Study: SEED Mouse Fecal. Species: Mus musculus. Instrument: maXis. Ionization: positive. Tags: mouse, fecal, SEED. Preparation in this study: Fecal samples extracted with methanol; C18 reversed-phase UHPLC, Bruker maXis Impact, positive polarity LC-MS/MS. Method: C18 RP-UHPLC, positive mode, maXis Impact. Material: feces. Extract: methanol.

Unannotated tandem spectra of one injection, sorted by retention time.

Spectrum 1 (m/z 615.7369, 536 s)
{"peak_list": [[615.7307, 100], [613.3331, 3], [563.3754, 3], [505.3161, 6], [447.2876, 6], [393.2047, 5], [389.2460, 6], [373.0950, 3], [357.0692, 6], [356.0621, 4], [355.0653, 4], [341.1519, 4], [331.2036, 3], [329.1502, 5], [313.1619, 5], [311.1429, 4], [285.0062, 4], [255.1170, 6], [253.1005, 4], [237.1087, 5], [233.1735, 4], [225.0570, 3], [223.0603, 6], [209.0761, 4], [197.0760, 6], [195.0972, 6], [181.0818, 7], [179.0660, 4], [177.1098, 3], [175.1307, 6], [137.0546, 5], [133.0849, 5], [123.0391, 12], [117.0914, 4], [99.0791, 4], [87.0422, 3]]}

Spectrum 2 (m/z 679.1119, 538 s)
{"peak_list": [[679.1030, 100], [677.4913, 1], [677.0983, 1], [676.4252, 2], [676.1725, 3], [676.0820, 2], [624.4198, 1], [563.3682, 2], [505.3276, 2], [447.2873, 2], [433.2455, 1], [393.2043, 1], [329.1550, 2], [313.1912, 1], [305.1536, 1], [271.1143, 2], [255.1191, 3], [233.1723, 2], [211.0928, 2], [209.0757, 2], [197.0788, 2], [195.0968, 1], [193.0805, 2], [181.0807, 1], [177.1109, 2], [175.1304, 4], [166.0890, 2], [157.1203, 2], [144.0752, 3], [137.0559, 2], [133.0853, 4], [123.0403, 4], [117.0896, 5], [115.0741, 2], [99.0801, 2], [89.0577, 4]]}

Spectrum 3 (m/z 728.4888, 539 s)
{"peak_list": [[728.4877, 100], [725.4434, 1], [725.1084, 1], [679.4515, 1], [621.4085, 1], [564.3705, 1], [563.3706, 2], [506.3298, 1], [505.3259, 2], [503.3131, 1], [448.2920, 1], [447.2861, 2], [389.2460, 2], [331.2067, 1], [329.1491, 1], [313.1928, 1], [233.1712, 1], [209.0760, 1], [186.1206, 1], [181.0840, 1], [175.1303, 2], [157.1183, 1], [157.0995, 1], [137.0561, 1], [123.0398, 1], [117.0896, 3], [115.0746, 1], [99.0789, 1]]}

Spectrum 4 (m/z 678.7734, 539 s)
{"peak_list": [[678.7682, 100], [676.6754, 3], [676.4241, 6], [676.1700, 4], [675.9203, 2], [655.3799, 2], [583.3180, 2], [563.3681, 2], [505.3218, 2], [447.2895, 3], [389.2455, 2], [375.2392, 1], [329.1554, 2], [255.1152, 2], [237.1069, 2], [233.1729, 2], [211.0909, 2], [209.0748, 2], [197.0760, 2], [193.0821, 2], [177.1107, 2], [175.1303, 4], [157.1200, 3], [144.0750, 3], [137.0550, 3], [133.0853, 3], [123.0405, 3], [117.0904, 5], [115.0742, 2], [108.0850, 2], [99.0788, 2], [89.0589, 2], [87.0443, 2]]}

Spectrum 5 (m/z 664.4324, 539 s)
{"peak_list": [[664.4269, 100], [662.4114, 1], [661.7358, 2], [661.4072, 1], [655.3729, 3], [639.3881, 1], [637.3997, 2], [597.3403, 2], [563.3662, 2], [505.3257, 2], [447.2914, 3], [393.2052, 2], [389.2431, 2], [349.1843, 2], [329.1562, 2], [307.1481, 1], [255.1171, 2], [251.1242, 2], [233.1714, 2], [211.0910, 2], [209.0780, 2], [197.0761, 2], [181.0800, 2], [177.1108, 3], [175.1298, 6], [157.1205, 3], [137.0557, 3], [133.0836, 4], [123.0402, 4], [117.0896, 5], [115.0752, 2], [89.0588, 3], [87.0433, 2]]}

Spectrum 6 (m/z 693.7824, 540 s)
{"peak_list": [[693.7778, 100], [680.4457, 2], [679.4447, 2], [641.3657, 2], [639.7326, 2], [621.4128, 3], [593.3647, 3], [564.3385, 3], [563.3748, 4], [535.3183, 2], [505.3315, 3], [477.7792, 2], [447.2864, 4], [429.2759, 2], [390.2148, 2], [389.2449, 4], [355.2614, 3], [329.1520, 2], [313.1954, 2], [295.1491, 2], [255.1165, 2], [251.1220, 2], [233.1703, 2], [209.0764, 2], [195.0982, 3], [193.0800, 3], [181.0829, 2], [177.1106, 3], [175.1303, 3], [123.0423, 3], [117.0902, 5], [115.0740, 2], [108.0837, 2], [99.0787, 2], [87.0432, 2]]}

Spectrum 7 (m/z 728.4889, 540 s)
{"peak_list": [[728.4880, 100], [679.4515, 1], [622.4146, 1], [621.4139, 1], [564.3744, 1], [563.3695, 2], [506.3322, 1], [505.3292, 2], [448.2901, 1], [447.2849, 2], [389.2453, 2], [371.2379, 1], [331.2045, 1], [313.2004, 1], [237.1062, 1], [233.1718, 1], [209.0749, 1], [197.0758, 1], [186.1205, 1], [175.1310, 1], [157.1024, 1], [137.0560, 1], [133.0843, 1], [123.0404, 1], [117.0893, 2], [99.0791, 1]]}

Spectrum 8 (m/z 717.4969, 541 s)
{"peak_list": [[680.4592, 16], [679.4512, 53], [664.0937, 19], [622.4194, 28], [621.4102, 62], [619.3954, 16], [564.3729, 20], [563.3713, 64], [561.3546, 13], [506.3336, 21], [505.3287, 80], [503.3126, 15], [448.2907, 30], [447.2878, 100], [445.2710, 15], [429.2731, 12], [390.2495, 19], [389.2467, 94], [371.2364, 25], [331.2050, 29], [329.1530, 12], [313.1952, 27], [291.2120, 12], [233.1730, 33], [197.0767, 12], [186.1217, 31], [175.1308, 74], [157.1198, 33], [157.1005, 18], [133.0845, 14], [123.0397, 13], [117.0896, 85], [115.0747, 26], [99.0792, 24], [87.0418, 15], [81.0308, 18]]}

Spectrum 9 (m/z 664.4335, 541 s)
{"peak_list": [[664.4267, 100], [655.3804, 2], [621.4060, 2], [611.3571, 2], [597.3353, 2], [563.3763, 2], [505.3298, 4], [481.2541, 2], [447.2881, 4], [437.2337, 2], [433.2519, 2], [389.2462, 4], [346.1895, 2], [329.1523, 2], [255.1165, 2], [209.0760, 2], [197.0767, 2], [193.0843, 2], [181.0811, 2], [177.1083, 2], [175.1307, 3], [157.1212, 2], [137.0555, 2], [133.0851, 3], [123.0407, 4], [117.0892, 6], [115.0737, 3], [99.0797, 2], [87.0442, 2]]}

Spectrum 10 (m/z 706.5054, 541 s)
{"peak_list": [[704.4464, 8], [704.1134, 28], [703.7784, 46], [703.4429, 92], [703.1072, 100], [702.7752, 41], [650.0876, 10], [649.7524, 9], [649.4176, 14], [403.1884, 7], [385.1790, 6], [367.2602, 6], [329.1528, 11], [309.1657, 5], [295.1466, 5], [255.1157, 9], [233.1721, 25], [211.0912, 7], [209.0772, 7], [197.0756, 11], [195.0963, 10], [193.0819, 6], [181.0821, 14], [177.1128, 6], [175.1306, 35], [157.1201, 20], [137.1043, 12], [137.0558, 11], [133.0853, 6], [123.0396, 16], [117.0898, 36], [115.0743, 19], [108.0845, 24], [101.0954, 6], [99.0787, 14], [87.0429, 15]]}

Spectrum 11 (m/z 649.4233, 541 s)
{"peak_list": [[649.4162, 100], [647.4487, 2], [647.4082, 2], [647.0582, 2], [621.4147, 2], [611.3520, 3], [553.3107, 2], [505.3228, 3], [495.2696, 2], [447.2873, 3], [437.2329, 4], [389.2466, 3], [349.1828, 2], [329.1516, 3], [255.1172, 3], [233.1714, 3], [197.0759, 2], [183.0617, 2], [181.0822, 2], [179.0647, 2], [177.1076, 3], [175.1296, 4], [157.1188, 3], [137.0558, 3], [133.0849, 3], [123.0396, 3], [117.0900, 8], [115.0736, 2], [108.0846, 3], [99.0788, 3], [87.0438, 4]]}

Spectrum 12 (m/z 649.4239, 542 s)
{"peak_list": [[649.4176, 100], [647.4106, 2], [621.4051, 2], [611.3541, 3], [567.3300, 2], [563.3659, 3], [505.3305, 3], [498.3068, 2], [495.2758, 2], [451.2442, 2], [447.2886, 3], [437.2312, 3], [393.2091, 2], [389.2435, 2], [371.2352, 2], [329.1531, 3], [313.1985, 2], [295.1488, 2], [255.1150, 2], [233.1719, 2], [209.0751, 3], [197.0785, 2], [181.0831, 2], [177.1102, 2], [175.1302, 4], [166.0889, 2], [157.1200, 3], [144.0756, 2], [133.0838, 4], [123.0402, 3], [117.0894, 5], [115.0742, 4], [99.0794, 3], [89.0592, 3], [87.0436, 2]]}

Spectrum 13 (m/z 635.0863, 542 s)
{"peak_list": [[635.0770, 100], [632.6507, 2], [632.3986, 6], [632.1499, 6], [631.8965, 4], [625.3658, 2], [581.3428, 2], [567.3279, 4], [563.3728, 2], [509.2883, 3], [505.3240, 2], [451.2466, 2], [447.2843, 4], [393.1992, 3], [389.2469, 4], [349.1786, 2], [331.2027, 2], [329.1510, 4], [237.1062, 2], [211.0909, 2], [197.0740, 2], [195.0972, 2], [181.0802, 2], [177.1100, 4], [175.1309, 4], [133.0831, 3], [123.0785, 2], [123.0408, 3], [117.0900, 8], [115.0740, 4], [99.0795, 2], [89.0578, 2]]}

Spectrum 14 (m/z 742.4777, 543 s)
{"peak_list": [[742.4754, 100], [695.4538, 1], [688.4294, 2], [688.1074, 1], [683.4512, 1], [683.1208, 1], [651.4280, 1], [505.3306, 1], [447.2871, 1], [385.1820, 1], [383.1965, 1], [381.1783, 1], [369.1819, 1], [341.1542, 1], [329.1542, 1], [313.1568, 1], [255.1162, 1], [253.1007, 1], [251.1236, 1], [237.1057, 1], [233.1744, 1], [223.0923, 2], [197.0776, 1], [181.0819, 2], [177.1094, 1], [175.1308, 3], [166.0885, 1], [157.1203, 1], [137.0575, 1], [133.0844, 4], [123.0399, 2], [117.0893, 3], [115.0743, 1], [99.0795, 2], [89.0588, 2], [87.0445, 2]]}

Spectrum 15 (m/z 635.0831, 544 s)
{"peak_list": [[635.0748, 100], [632.8965, 2], [632.6385, 3], [632.3966, 8], [632.1412, 8], [631.8917, 5], [625.3668, 3], [621.4135, 2], [567.3284, 2], [563.3602, 2], [509.2881, 2], [505.3216, 4], [451.2433, 2], [447.2827, 4], [393.2041, 4], [389.2432, 3], [349.1829, 2], [329.1521, 3], [313.1908, 2], [237.1047, 2], [211.0919, 2], [181.0793, 2], [177.1106, 2], [175.1286, 3], [133.0845, 4], [123.0787, 3], [123.0405, 2], [117.0885, 7], [115.0742, 3], [99.0793, 3], [89.0593, 2], [87.0427, 3]]}

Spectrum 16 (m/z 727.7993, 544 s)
{"peak_list": [[727.7972, 100], [711.4380, 1], [695.4500, 1], [681.4255, 1], [674.0887, 1], [673.7560, 1], [673.4220, 2], [668.1032, 1], [667.4156, 1], [637.4062, 1], [579.3646, 1], [535.3342, 1], [505.3132, 1], [447.2828, 1], [437.2234, 1], [433.2548, 1], [389.2421, 1], [329.1528, 1], [237.1068, 1], [209.0757, 1], [195.0985, 1], [193.0806, 1], [181.0809, 1], [177.1089, 2], [175.1286, 2], [166.0880, 1], [157.1204, 2], [144.0746, 1], [137.0551, 1], [133.0838, 2], [123.0394, 2], [117.0892, 3], [115.0742, 2], [99.0785, 1], [89.0587, 2], [87.0436, 2]]}

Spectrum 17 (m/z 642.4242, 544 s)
{"peak_list": [[640.0626, 35], [639.7333, 45], [639.3976, 100], [621.4092, 40], [564.3684, 29], [563.3677, 50], [556.3440, 30], [505.3260, 76], [498.2998, 41], [469.2783, 71], [447.2851, 77], [440.2621, 31], [411.2395, 54], [393.2042, 71], [389.2450, 84], [371.2307, 30], [313.1931, 50], [271.1122, 32], [255.1161, 36], [237.1082, 33], [233.1694, 36], [209.0749, 35], [197.0730, 34], [181.0789, 36], [175.1289, 57], [157.1190, 37], [144.0740, 34], [137.0565, 34], [133.0836, 67], [123.0393, 55], [117.0890, 94], [115.0740, 32], [89.0584, 30]]}

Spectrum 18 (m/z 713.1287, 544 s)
{"peak_list": [[713.1220, 100], [711.4382, 2], [710.4324, 1], [679.4510, 1], [667.4131, 1], [659.0870, 1], [658.7546, 1], [658.4278, 1], [653.4110, 1], [639.3867, 1], [623.3898, 1], [563.3631, 1], [505.3210, 1], [447.2759, 2], [437.2326, 1], [393.2010, 1], [389.2459, 1], [363.1940, 1], [353.1933, 1], [233.1734, 1], [211.0882, 1], [209.0755, 1], [197.1102, 1], [177.1091, 2], [175.1289, 3], [166.0872, 1], [157.1198, 2], [144.0744, 1], [137.0549, 1], [133.0829, 3], [123.0397, 2], [117.0895, 5], [115.0737, 2], [99.0782, 1], [89.0583, 2], [87.0431, 2]]}

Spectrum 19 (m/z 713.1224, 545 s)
{"peak_list": [[713.1188, 100], [711.4355, 1], [709.4542, 1], [658.7450, 1], [447.2762, 1], [421.2320, 1], [419.2541, 1], [411.2335, 1], [389.2401, 1], [353.1914, 1], [255.1175, 1], [237.1044, 1], [233.1727, 1], [223.0900, 1], [209.0737, 1], [197.0735, 1], [195.0959, 1], [193.0804, 1], [191.1231, 1], [181.0784, 1], [177.1068, 1], [175.1286, 3], [166.0865, 1], [157.1179, 1], [137.0527, 1], [133.0830, 3], [123.0394, 2], [117.0885, 3], [115.0724, 1], [108.0834, 1], [99.0784, 2], [89.0572, 2], [87.0430, 2]]}

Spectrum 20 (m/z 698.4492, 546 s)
{"peak_list": [[698.4431, 100], [695.7574, 2], [695.4219, 2], [555.5085, 2], [554.5055, 8], [493.2869, 1], [437.2279, 1], [419.2527, 1], [393.1982, 2], [391.2294, 2], [377.2051, 1], [329.1504, 1], [300.2851, 2], [282.2754, 1], [255.1150, 1], [237.1028, 1], [233.1693, 1], [209.0774, 1], [197.0729, 2], [193.0783, 2], [179.0658, 1], [177.1092, 2], [175.1286, 3], [157.1184, 2], [144.0742, 2], [137.0558, 1], [133.0832, 5], [123.0398, 3], [117.0886, 4], [115.0730, 3], [99.0781, 2], [97.0637, 1], [89.0573, 2], [87.0437, 2]]}

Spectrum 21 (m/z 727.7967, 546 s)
{"peak_list": [[727.7934, 100], [679.4440, 1], [673.7548, 2], [673.4237, 2], [627.3513, 1], [621.4066, 1], [586.3470, 1], [563.3653, 2], [549.3521, 1], [505.3215, 2], [447.2801, 2], [389.2436, 1], [385.1761, 1], [313.1909, 1], [255.1138, 2], [253.1361, 1], [237.1057, 1], [233.1724, 2], [197.0739, 2], [195.0979, 2], [188.0998, 1], [181.0813, 2], [177.1116, 2], [175.1295, 3], [157.1178, 2], [151.0780, 1], [137.0550, 2], [133.0839, 2], [123.0394, 3], [117.0902, 3], [115.0725, 2], [99.0785, 2], [89.0576, 1], [87.0431, 2]]}

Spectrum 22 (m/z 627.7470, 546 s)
{"peak_list": [[625.3962, 38], [625.0571, 60], [624.7220, 79], [624.0386, 37], [621.3968, 53], [601.0432, 33], [581.3425, 33], [563.3655, 65], [505.3201, 65], [448.2862, 34], [447.2795, 100], [418.2425, 51], [407.2184, 48], [390.2468, 31], [389.2397, 98], [349.1782, 65], [331.2021, 54], [329.1489, 55], [323.1374, 30], [313.1960, 34], [313.1566, 32], [267.1173, 33], [251.1194, 32], [233.1701, 29], [209.0728, 42], [195.0963, 46], [193.0805, 50], [181.0813, 44], [175.1284, 70], [137.0559, 36], [133.0829, 55], [123.0392, 65], [117.0884, 96], [115.0734, 33], [89.0577, 38], [87.0421, 58]]}

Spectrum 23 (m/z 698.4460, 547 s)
{"peak_list": [[698.4425, 100], [695.7582, 1], [695.4301, 1], [683.4124, 1], [651.4104, 1], [593.3732, 1], [563.3558, 1], [555.5063, 3], [554.5005, 7], [449.2642, 1], [437.2250, 1], [349.1789, 1], [329.1514, 1], [311.1400, 1], [300.2825, 1], [295.1475, 1], [253.1013, 1], [235.1275, 1], [233.1693, 1], [211.0898, 1], [209.0697, 1], [197.0731, 1], [195.0957, 1], [193.0780, 1], [181.0827, 1], [177.1075, 2], [175.1290, 3], [157.1181, 2], [137.0520, 1], [133.0832, 2], [123.0396, 2], [117.0876, 2], [115.0740, 1], [99.0786, 1], [89.0574, 1], [87.0417, 1]]}

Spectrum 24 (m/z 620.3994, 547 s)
{"peak_list": [[620.3958, 100], [559.0057, 3], [558.0051, 22], [540.9968, 8], [539.9940, 73], [505.3231, 3], [477.9785, 30], [475.9839, 15], [457.9742, 5], [455.9789, 12], [415.9648, 10], [413.9675, 10], [395.9576, 3], [393.9611, 14], [391.9714, 3], [389.2457, 4], [373.9571, 3], [353.9490, 5], [351.9524, 5], [331.9458, 7], [289.9364, 4], [175.1283, 5], [117.0877, 3]]}

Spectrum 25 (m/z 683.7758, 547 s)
{"peak_list": [[683.7663, 100], [681.4171, 2], [681.0791, 2], [680.7440, 2], [637.4004, 1], [623.3793, 1], [505.3218, 1], [447.2814, 1], [435.2505, 1], [405.2365, 2], [389.2387, 2], [363.1893, 1], [329.1495, 1], [295.1456, 1], [197.0752, 2], [195.0952, 1], [179.0646, 1], [177.1100, 1], [175.1283, 3], [157.1190, 2], [137.0539, 1], [133.0829, 4], [123.0388, 4], [117.0884, 4], [115.0735, 2], [108.0841, 1], [99.0778, 2], [89.0587, 3], [87.0426, 1]]}

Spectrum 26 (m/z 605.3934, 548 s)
{"peak_list": [[605.3849, 100], [603.4759, 3], [595.3527, 2], [563.3595, 3], [537.3181, 2], [505.3234, 3], [503.3083, 2], [479.2721, 2], [461.2737, 2], [447.2827, 5], [429.2727, 2], [389.2426, 4], [377.2029, 2], [371.2323, 2], [363.1910, 3], [329.1512, 2], [305.1491, 2], [233.1698, 2], [211.0874, 2], [197.0758, 3], [177.1072, 3], [175.1291, 4], [157.1186, 2], [137.0540, 3], [133.0824, 2], [123.0386, 2], [117.0894, 6], [115.0729, 2], [99.0777, 2], [89.0576, 2], [87.0431, 2]]}

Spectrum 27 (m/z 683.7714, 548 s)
{"peak_list": [[683.7676, 100], [681.4171, 2], [681.3261, 1], [680.1730, 1], [669.3843, 1], [655.3779, 1], [629.3991, 1], [609.3702, 1], [563.3546, 1], [534.3201, 1], [481.2490, 1], [437.2223, 1], [389.2444, 1], [329.1516, 1], [267.1153, 1], [237.1027, 1], [233.1691, 1], [197.1089, 1], [197.0733, 2], [177.1090, 2], [175.1281, 4], [157.1190, 2], [137.0541, 1], [133.0827, 3], [123.0385, 3], [117.0888, 3], [115.0729, 2], [99.0781, 2], [97.0626, 1], [89.0579, 2], [87.0424, 2]]}

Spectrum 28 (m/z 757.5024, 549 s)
{"peak_list": [[757.5012, 100], [737.4816, 1], [698.7771, 1], [698.4438, 1], [698.1115, 1], [679.4468, 1], [621.4055, 1], [563.3630, 2], [506.3268, 1], [505.3240, 2], [447.2831, 2], [389.2416, 2], [331.2006, 1], [233.1695, 1], [186.1197, 1], [177.1097, 1], [175.1284, 2], [157.1176, 1], [157.1007, 1], [133.0830, 1], [123.0392, 1], [117.0885, 3], [115.0728, 1], [108.0839, 1], [99.0786, 1]]}

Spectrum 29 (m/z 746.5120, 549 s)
{"peak_list": [[743.1378, 12], [742.8000, 21], [738.4940, 16], [737.4869, 39], [680.4496, 22], [679.4471, 44], [677.4315, 13], [622.4106, 22], [621.4050, 53], [619.3887, 14], [564.3687, 23], [563.3637, 65], [561.3512, 10], [506.3256, 23], [505.3246, 78], [503.3061, 11], [487.3109, 9], [448.2862, 25], [447.2824, 100], [445.2668, 11], [429.2720, 13], [390.2454, 17], [389.2424, 88], [371.2305, 16], [331.2017, 30], [313.1932, 22], [233.1691, 34], [197.0744, 11], [186.1196, 17], [175.1289, 67], [157.1186, 26], [157.1014, 14], [123.0388, 12], [117.0886, 80], [115.0724, 19], [99.0785, 13]]}

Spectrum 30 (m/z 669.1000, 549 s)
{"peak_list": [[669.0928, 100], [667.4059, 1], [666.7355, 1], [637.4062, 1], [621.3944, 1], [507.2968, 1], [505.3217, 1], [483.2863, 1], [465.2603, 2], [447.2800, 2], [446.2813, 1], [435.2476, 2], [405.2381, 2], [389.2403, 2], [349.1628, 1], [305.1495, 1], [255.1159, 2], [253.0985, 1], [237.1043, 2], [233.1702, 2], [195.0926, 2], [193.0788, 2], [181.0786, 1], [179.0998, 1], [177.1095, 2], [175.1299, 3], [157.1191, 3], [137.0550, 2], [133.0828, 4], [123.0392, 2], [117.0889, 4], [115.0735, 2], [108.0840, 1], [99.0790, 2], [89.0580, 2], [87.0426, 2]]}

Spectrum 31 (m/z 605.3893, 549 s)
{"peak_list": [[605.3860, 100], [603.4641, 3], [603.3969, 2], [563.3607, 2], [545.4446, 2], [505.3247, 3], [447.2811, 5], [432.2609, 2], [403.2383, 2], [389.2436, 3], [351.2112, 2], [329.1488, 2], [319.1718, 2], [267.1138, 2], [255.1178, 2], [237.1024, 2], [233.1699, 2], [197.0751, 3], [181.0792, 3], [175.1306, 3], [157.1190, 3], [137.0936, 3], [137.0562, 2], [133.0829, 3], [123.0788, 3], [123.0377, 4], [117.0873, 4], [115.0723, 2], [108.0827, 2], [103.0376, 2], [99.0771, 2], [87.0426, 2]]}

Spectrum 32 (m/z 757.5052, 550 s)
{"peak_list": [[757.5049, 100], [737.4868, 1], [698.4438, 1], [698.1104, 1], [679.4481, 1], [622.4095, 1], [621.4097, 1], [563.3657, 1], [506.3307, 1], [505.3241, 2], [448.2872, 1], [447.2841, 2], [389.2434, 2], [371.2293, 1], [331.2025, 1], [233.1703, 1], [186.1204, 1], [177.1099, 1], [175.1302, 2], [157.1190, 1], [157.0997, 1], [133.0844, 1], [117.0892, 2], [115.0737, 1], [99.0787, 1]]}

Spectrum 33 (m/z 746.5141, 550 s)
{"peak_list": [[738.4913, 18], [737.4890, 34], [735.4736, 11], [680.4547, 17], [679.4493, 50], [677.4371, 13], [622.4085, 20], [621.4073, 60], [619.3926, 14], [564.3701, 20], [563.3669, 63], [561.3513, 13], [506.3278, 25], [505.3256, 66], [503.3094, 16], [448.2892, 17], [447.2861, 100], [445.2670, 11], [429.2763, 14], [390.2480, 16], [389.2448, 86], [387.2282, 10], [371.2361, 11], [331.2038, 25], [313.1923, 23], [233.1719, 32], [186.1204, 20], [175.1301, 65], [157.1194, 32], [157.1002, 23], [133.0834, 12], [117.0888, 79], [115.0731, 19], [99.0794, 19], [87.0429, 11], [81.0299, 11]]}

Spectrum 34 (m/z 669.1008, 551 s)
{"peak_list": [[669.0955, 100], [563.3615, 2], [553.3085, 2], [505.3212, 2], [447.2816, 1], [437.2271, 2], [419.2515, 1], [389.2396, 2], [331.1992, 2], [329.1524, 2], [255.1157, 1], [237.1032, 1], [233.1713, 1], [181.0813, 1], [177.1078, 2], [175.1303, 3], [157.1188, 2], [144.0745, 1], [137.0549, 1], [133.0833, 3], [123.0775, 1], [123.0398, 2], [117.0890, 6], [115.0742, 2], [108.0839, 2], [99.0790, 1], [89.0580, 1], [87.0420, 2]]}

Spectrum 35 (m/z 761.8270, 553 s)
{"peak_list": [[761.8247, 100], [759.5170, 8], [759.0157, 20], [758.5139, 48], [758.0114, 30], [133.0848, 3], [117.0900, 3]]}

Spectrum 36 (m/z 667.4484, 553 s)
{"peak_list": [[665.4454, 19], [664.7589, 25], [664.4263, 81], [664.0904, 100], [663.7558, 68], [625.3699, 23], [621.4124, 23], [611.3583, 31], [563.3681, 41], [553.3161, 20], [505.3317, 45], [498.3018, 22], [495.2728, 21], [469.2858, 19], [447.2891, 48], [437.2332, 27], [411.7464, 22], [411.2430, 23], [393.2074, 19], [389.2461, 34], [331.2089, 23], [313.1964, 19], [237.1069, 24], [197.0780, 19], [181.0817, 22], [177.1136, 19], [175.1315, 42], [157.1205, 33], [133.0844, 36], [123.0390, 50], [117.0901, 70], [115.0743, 29], [99.0786, 23], [87.0432, 32]]}

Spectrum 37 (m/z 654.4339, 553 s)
{"peak_list": [[654.4274, 100], [639.3870, 1], [625.3712, 3], [621.4141, 2], [581.3544, 1], [563.3748, 2], [509.2900, 2], [505.3249, 3], [451.2487, 2], [447.2864, 4], [393.2060, 2], [389.2449, 3], [331.2057, 1], [329.1565, 1], [237.1083, 1], [233.1743, 2], [197.0763, 1], [181.0817, 2], [177.1106, 1], [175.1317, 3], [157.1212, 2], [133.0848, 3], [123.0413, 2], [117.0906, 5], [115.0745, 2], [108.0854, 1], [99.0796, 2], [89.0588, 1], [87.0446, 2]]}

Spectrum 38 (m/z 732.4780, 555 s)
{"peak_list": [[732.4751, 100], [725.4584, 1], [711.4476, 1], [709.4645, 1], [683.4192, 1], [679.1000, 1], [678.4385, 1], [678.1082, 1], [651.4202, 1], [572.5217, 1], [554.5110, 1], [535.3418, 1], [454.2750, 1], [447.2816, 1], [363.1952, 1], [282.2801, 1], [233.1735, 1], [197.0793, 1], [188.1015, 1], [177.1107, 1], [175.1313, 2], [166.0890, 1], [157.1207, 1], [144.0752, 1], [137.0565, 1], [133.0852, 2], [123.0406, 2], [117.0902, 2], [115.0747, 1], [108.0857, 1], [99.0797, 2], [89.0596, 2], [87.0435, 1]]}

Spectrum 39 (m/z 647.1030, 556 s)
{"peak_list": [[645.4862, 71], [644.7473, 31], [644.4075, 27], [644.0811, 22], [639.3867, 41], [625.0762, 23], [621.4089, 58], [563.3718, 53], [534.3294, 31], [505.3268, 73], [476.2917, 29], [465.2673, 27], [447.2818, 97], [419.2535, 24], [389.2450, 92], [371.2387, 33], [349.1804, 44], [331.1961, 30], [313.1963, 36], [233.1723, 30], [197.0790, 30], [181.0822, 32], [175.1333, 47], [157.1214, 35], [137.0582, 26], [133.0833, 54], [123.0412, 32], [117.0903, 100], [115.0748, 24], [108.0849, 25], [99.0806, 43]]}

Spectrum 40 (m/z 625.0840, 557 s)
{"peak_list": [[625.0764, 19], [623.0269, 18], [622.0240, 100], [540.0032, 11], [477.9860, 5]]}
